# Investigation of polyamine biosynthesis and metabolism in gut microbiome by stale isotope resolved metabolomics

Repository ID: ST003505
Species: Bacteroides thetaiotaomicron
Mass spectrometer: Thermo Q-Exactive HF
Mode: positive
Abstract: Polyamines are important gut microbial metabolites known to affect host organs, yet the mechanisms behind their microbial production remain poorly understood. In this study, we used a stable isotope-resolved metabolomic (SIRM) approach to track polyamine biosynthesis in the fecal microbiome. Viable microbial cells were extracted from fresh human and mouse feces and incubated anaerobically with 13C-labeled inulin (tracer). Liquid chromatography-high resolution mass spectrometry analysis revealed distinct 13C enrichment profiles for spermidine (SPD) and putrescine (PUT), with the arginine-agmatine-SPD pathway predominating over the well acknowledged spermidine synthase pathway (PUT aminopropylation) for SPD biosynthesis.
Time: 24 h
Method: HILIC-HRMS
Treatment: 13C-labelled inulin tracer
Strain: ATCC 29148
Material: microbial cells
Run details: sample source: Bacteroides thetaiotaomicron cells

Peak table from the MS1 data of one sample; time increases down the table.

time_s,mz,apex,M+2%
144,285.2978,6.7e5,-
144,201.1232,4.3e5,-
144,167.0814,2.3e5,-
145,342.2634,3.2e5,-
145,418.3884,2.8e5,-
145,120.0809,3.0e6,-
146,214.1184,4.0e5,-
147,212.1028,2.8e6,-
147,237.1343,2.5e6,-
147,130.1590,2.5e6,-
147,245.1130,2.1e6,-
147,219.0973,1.6e6,-
147,213.1231,1.1e6,-
147,189.0868,8.6e5,-
147,128.0706,5.4e5,-
147,194.1174,4.2e5,-
147,198.1851,3.2e5,-
147,190.0708,3.1e5,-
147,174.0760,2.5e5,-
147,228.0322,2.4e5,-
147,320.9505,2.3e5,-
147,185.0919,2.1e6,-
147,260.1966,1.2e6,-
147,203.1024,1.2e6,-
147,148.0967,1.1e6,-
147,224.1278,9.8e5,-
147,214.0906,6.0e5,-
147,90.0554,3.9e5,-
147,264.1703,2.8e5,-
147,166.0771,2.8e5,-
147,248.1128,2.6e5,-
147,186.0760,2.5e5,-
147,154.0973,2.4e5,-
147,610.1830,2.4e5,-
148,230.1026,8.5e5,-
148,427.2646,3.1e5,-
148,294.1812,2.6e5,-
148,285.1343,2.4e5,-
148,163.0711,2.9e5,-
148,292.4425,2.6e5,-
149,278.6870,6.7e5,-
149,246.1163,3.2e5,-
149,206.1022,2.7e5,-
149,158.0447,2.7e5,-
149,685.2023,2.3e5,-
150,121.0842,8.0e5,-
150,218.0844,4.4e5,-
150,251.1134,2.7e5,-
150,298.0964,2.5e5,-
150,166.2077,2.4e5,-
150,496.3625,2.3e5,-
150,118.0500,4.2e5,-
151,246.1810,1.1e6,-
151,100.0396,6.3e5,-
151,103.0545,5.4e5,-
151,760.2191,3.1e5,-
151,524.3938,2.8e5,-
151,195.0763,2.7e5,-
151,194.0845,1.5e6,-
151,157.0607,8.2e5,-
151,288.2025,8.0e5,-
151,304.8729,4.0e5,-
151,363.2371,3.9e5,-
151,284.0253,3.8e5,-
151,222.1121,3.7e5,-
151,182.0923,3.5e5,-
151,504.4231,3.3e5,-
151,434.0315,3.0e5,-
151,462.5394,2.8e5,-
151,149.0597,2.4e5,-
152,362.9863,4.8e5,-
152,127.0502,3.4e5,-
152,60.0451,2.7e5,-
153,268.1037,1.1e6,-
153,363.2054,5.6e5,-
153,275.1346,2.2e5,-
153,503.4199,8.1e5,-
153,447.3575,3.0e5,-
154,144.1018,1.2e6,-
154,313.3967,3.5e5,-
154,132.0950,3.4e5,-
154,131.9963,2.4e5,-
154,132.2061,2.2e5,-
154,139.0501,2.3e6,-
154,758.2207,4.8e5,-
154,290.7910,3.1e5,-
154,170.0923,2.8e5,-
154,269.1067,2.3e5,-
154,386.3258,2.2e5,-
155,532.4387,5.2e5,-
155,647.4578,1.1e6,-
155,346.3311,1.0e6,-
155,86.0605,9.5e5,-
155,320.6996,4.4e5,-
155,205.0814,2.6e5,-
155,347.1920,2.3e5,-
156,391.7448,5.2e5,-
156,586.5398,5.0e5,-
156,363.2369,4.1e5,-
156,708.5101,3.1e5,-
156,404.0619,2.8e5,-
156,391.9956,2.5e5,-
157,402.3936,8.2e5,-
157,431.3838,7.3e5,-
157,113.1075,3.8e5,-
157,145.0970,2.4e5,-
157,320.9505,2.7e5,-
157,133.0607,2.2e5,-
158,132.1065,5.3e5,-
158,105.0742,2.3e5,-
159,642.6020,5.4e5,-
159,404.3729,4.3e5,-
159,180.1592,3.2e5,-
159,461.3577,3.1e5,-
159,242.1747,3.0e5,-
159,462.7902,2.7e5,-
159,132.1114,2.6e5,-
159,587.5429,2.6e5,-
159,483.6459,2.5e5,-
159,414.3765,2.5e5,-
159,433.7810,2.4e5,-
159,195.1227,2.2e5,-
159,284.2944,3.1e6,-
159,256.2631,3.0e6,-
159,278.1853,1.9e6,-
159,374.3624,1.8e6,-
159,327.3365,9.7e5,-
159,490.4095,7.4e5,-
159,462.3782,5.9e5,-
159,517.4206,5.6e5,-
159,356.3710,4.9e5,-
159,615.5745,3.6e5,-
159,376.3129,2.9e5,-
159,362.2971,2.8e5,-
159,387.3574,2.7e5,-
159,301.3210,2.6e5,-
159,462.2887,2.6e5,-
159,131.1624,2.5e5,-
159,294.8606,2.5e5,-
159,238.1072,2.4e5,-
160,546.3056,6.6e5,-
160,132.1077,6.1e5,-
160,415.3889,3.0e5,-
160,347.3345,3.0e5,-
160,410.2530,2.5e5,-
160,376.2224,2.3e5,-
160,413.3732,8.3e5,-
161,149.0637,3.8e5,-
163,104.0709,2.5e6,-
163,290.5904,2.3e5,-
164,152.0540,3.0e5,-
165,469.4357,2.9e6,-
165,104.0709,2.9e6,-
165,259.1131,7.8e5,-
165,170.0810,4.5e5,-
165,185.1283,4.4e5,-
165,360.2123,4.3e5,-
165,133.0991,3.8e5,-
165,167.0814,3.1e5,-
165,142.0862,2.7e5,-
165,59.0611,1.5e6,-
166,74.0970,4.1e5,-
166,426.8688,2.2e5,-
166,470.4392,9.6e5,-
166,195.0876,6.1e5,-
166,134.1061,4.1e5,-
167,133.0317,5.7e5,-
167,146.1174,4.9e5,-
167,156.0766,4.5e5,-
167,253.1544,3.0e5,-
167,347.4270,2.8e5,-
167,245.0953,2.5e5,-
167,274.1870,2.4e5,-
167,160.0967,2.2e5,-
168,160.1331,4.2e5,-
168,320.6996,3.4e5,-
168,138.0548,3.3e5,-
168,102.0552,4.0e5,-
169,614.5709,9.6e5,-
169,132.0971,5.8e5,-
169,313.5974,2.7e5,-
169,318.2999,1.8e6,-
169,391.4943,5.2e5,-
169,262.2374,3.5e5,-
169,181.0969,3.4e5,-
169,216.1956,3.2e5,-
169,170.1003,3.2e5,-
169,304.8703,2.6e5,-
169,404.0619,2.5e5,-
169,643.6054,2.3e5,-
171,186.0872,2.3e5,-
171,104.0709,2.5e6,-
171,119.0897,5.0e5,-
171,131.0815,4.8e5,-
171,370.0325,3.6e5,-
173,508.5447,1.0e6,-
173,356.3518,9.4e5,-
173,536.5759,7.6e5,-
173,132.1082,3.5e5,-
173,340.3575,2.5e5,-
173,355.7243,2.4e5,-
173,480.5133,3.3e5,-
173,290.2685,2.7e5,-
173,728.6384,2.4e5,-
174,370.2330,3.3e5,-
174,280.0918,2.2e5,-
175,509.5480,3.9e5,-
175,225.0980,2.9e5,-
176,114.0664,1.5e6,-
176,359.3708,6.8e5,-
176,247.1434,3.5e5,-
177,198.1276,8.2e5,-
178,72.0814,5.4e5,-
178,158.0633,4.6e5,-
180,60.0563,6.4e5,-
182,298.1136,4.7e5,-
182,172.0061,3.5e5,-
183,116.0708,9.1e5,-
183,110.0603,3.2e5,-
183,157.0971,3.2e5,-
183,357.3552,2.7e5,-
184,358.3674,3.0e6,-
184,246.2425,7.8e5,-
184,134.0811,3.9e5,-
184,537.5792,3.4e5,-
185,143.0814,4.0e5,-
185,391.7449,3.2e5,-
185,123.0554,1.3e6,-
185,396.3943,5.1e5,-
186,247.2095,2.4e5,-
186,242.1747,2.2e5,-
188,311.3134,2.4e5,-
191,123.0553,1.5e6,-
191,246.2061,1.3e6,-
191,168.0688,2.3e5,-
191,221.1695,7.9e5,-
191,441.4040,3.0e5,-
193,455.4201,5.1e5,-
194,114.0551,3.3e5,-
195,104.0709,1.3e6,-
195,116.0708,9.7e5,-
195,123.0554,1.4e6,-
196,355.3678,1.9e6,-
196,310.3099,9.3e5,-
198,366.3726,5.9e5,-
199,403.2321,3.9e5,-
200,336.3256,1.4e6,-
200,340.3477,9.5e5,-
200,334.3099,3.7e5,-
201,112.0871,2.7e5,-
202,382.3776,2.7e5,-
205,184.1694,2.5e5,-
207,324.2165,4.9e5,-
207,381.3834,4.5e5,-
208,304.1752,3.1e5,-
209,436.3414,2.9e5,-
211,360.3230,3.2e5,-
212,89.0794,6.1e5,-
213,208.1905,4.7e5,-
213,104.0709,1.2e6,-
216,86.0969,1.1e6,-
216,389.1113,2.6e5,-
216,171.1490,6.9e5,-
216,319.3033,3.7e5,-
216,205.1433,2.5e5,-
217,98.0604,2.6e5,-
220,89.0795,6.4e5,-
221,101.0793,8.8e5,-
221,123.0554,5.1e5,-
221,136.0215,2.2e5,-
223,539.1634,2.5e5,-
223,314.2320,2.3e5,-
224,180.1592,2.4e6,-
224,245.1858,8.4e5,-
224,391.2836,7.9e5,-
228,107.0705,1.1e6,-
228,113.1075,1.1e6,-
228,290.2686,5.2e5,-
229,114.0915,2.9e6,-
229,675.6751,1.6e6,15
229,537.1654,9.9e5,-
229,425.4096,7.8e5,-
229,89.0795,6.5e5,-
229,538.1630,6.3e5,-
229,610.1833,6.2e5,-
229,89.0601,4.9e5,-
229,157.1334,3.0e5,-
229,158.1538,2.6e5,-
229,181.1625,2.5e5,-
229,207.1589,2.5e5,-
229,263.1423,3.6e5,-
229,392.2872,2.3e5,-
235,437.4096,9.2e5,-
236,122.0965,3.7e5,-
236,265.1544,3.7e5,-
236,304.8740,2.3e5,-
237,611.1839,3.3e5,-
237,246.2425,2.8e6,-
237,113.1075,1.2e6,-
237,342.2382,4.6e5,-
237,195.1226,3.3e5,-
237,187.1262,2.4e5,-
238,118.0864,2.3e6,-
240,144.9820,6.0e5,-
241,426.4132,2.5e5,-
241,262.2374,1.3e6,-
241,101.0794,7.7e5,-
241,213.1595,2.3e5,-
242,536.1647,2.0e6,-
242,249.1265,2.0e6,-
242,328.2225,1.2e6,-
242,451.4253,5.8e5,-
242,150.0912,5.0e5,-
242,438.4131,3.7e5,-
242,222.1122,2.7e5,-
242,461.2420,2.4e5,-
242,130.0862,7.2e5,-
242,439.2908,4.5e5,-
242,491.2856,4.0e5,-
242,612.1825,2.5e5,-
242,199.1439,2.4e5,-
243,496.2758,2.4e5,-
244,663.3487,3.7e5,-
244,111.0919,1.2e6,-
244,332.2174,1.0e6,-
244,244.1905,8.0e5,-
244,302.2069,7.7e5,-
244,416.3550,6.0e5,-
244,652.4019,5.8e5,-
244,433.2650,4.2e5,-
244,399.2598,3.6e5,-
244,635.3392,2.3e5,-
245,385.2439,2.0e6,-
245,144.9820,1.4e6,-
245,168.1229,5.1e5,-
245,403.2544,4.4e5,-
245,435.2232,3.2e5,-
246,477.2701,2.1e6,-
246,151.0964,1.0e6,-
246,318.2019,8.9e5,-
246,389.2388,3.6e5,-
246,247.1433,2.6e5,-
247,79.0217,8.6e5,-
247,332.6577,7.3e5,-
247,158.0632,5.0e5,-
247,227.1751,3.7e5,-
247,248.0007,2.6e5,-
247,345.2127,2.4e6,-
247,421.2075,2.2e6,-
247,288.1913,2.1e6,-
247,378.2017,2.0e6,-
247,102.0916,1.8e6,-
247,131.1179,1.7e6,-
247,304.1862,1.7e6,-
247,340.1976,1.6e6,-
247,359.2283,1.5e6,-
247,302.1958,1.4e6,-
247,563.2604,1.4e6,-
247,361.2076,1.3e6,-
247,106.0865,1.2e6,-
247,441.3316,1.2e6,-
247,300.1913,1.2e6,-
247,267.1336,1.1e6,-
247,282.1337,1.1e6,-
247,86.0605,9.9e5,-
247,387.2233,9.2e5,-
247,136.0756,8.6e5,-
247,330.2018,8.6e5,-
247,134.0811,8.4e5,-
247,368.2288,8.3e5,-
247,411.2596,7.3e5,-
247,442.2654,7.2e5,-
247,320.1617,6.8e5,-
247,227.1389,6.7e5,-
247,478.2736,6.6e5,-
247,426.2016,6.6e5,-
247,295.1654,6.6e5,-
247,137.1072,6.0e5,-
247,375.2232,6.0e5,-
247,328.2115,5.7e5,-
247,110.0603,5.4e5,-
247,427.2542,5.4e5,-
247,188.1392,5.0e5,-
247,304.8687,5.0e5,-
247,190.1209,4.8e5,-
247,540.3213,4.6e5,-
247,329.1497,4.2e5,-
247,141.1021,3.3e5,-
247,409.1862,3.3e5,-
247,370.2079,3.3e5,-
247,209.1283,3.1e5,-
247,244.2269,3.0e5,-
247,159.0917,2.9e5,-
247,449.2384,2.7e5,-
247,62.0547,2.7e5,-
248,123.0554,2.9e6,-
248,221.0953,2.9e6,-
248,316.1863,2.8e6,20
248,357.2128,2.8e6,-
248,304.1322,2.8e6,-
